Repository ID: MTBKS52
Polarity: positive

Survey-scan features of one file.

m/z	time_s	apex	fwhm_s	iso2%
430.011	424	2.1e1	4	-
111.981	424	1.7e1	6	-
139.992	424	1.7e1	4	-
428.031	424	1.3e1	4	-
112.969	426	8.1e0	4	-
301.071	427	2.9e1	4	-
510.150	427	5.1e0	5	-
125.963	427	5.1e0	5	-
374.292	428	4.7e1	6	-
681.409	428	4.6e1	4	-
716.372	428	3.1e1	3	-
346.257	428	3.4e1	6	-
235.168	428	3.4e1	4	-
194.580	428	1.0e1	4	-
267.070	429	3.5e1	5	-
159.117	429	2.3e1	5	-
133.101	429	2.1e1	4	-
695.388	429	1.5e1	3	-
346.264	429	3.0e1	5	-
163.039	429	1.4e1	4	-
117.070	429	5.1e0	4	-
135.112	430	1.2e1	4	-
239.175	430	1.0e1	3	-
112.519	430	5.1e0	6	-
367.182	430	2.8e1	3	-
163.035	431	1.0e1	6	-
111.989	432	1.6e1	6	-
498.144	432	1.5e1	6	-
102.017	432	1.2e1	4	-
186.957	433	4.2e1	7	-
112.017	433	3.2e1	10	-
114.978	434	1.2e1	4	-
159.965	434	1.3e1	4	-
111.522	434	1.2e1	12	-
169.978	435	1.4e1	4	-
102.132	435	7.1e0	5	-
155.980	435	5.1e0	5	-
100.506	436	1.3e1	6	-
176.971	436	5.1e0	7	-
100.509	437	1.9e1	22	-
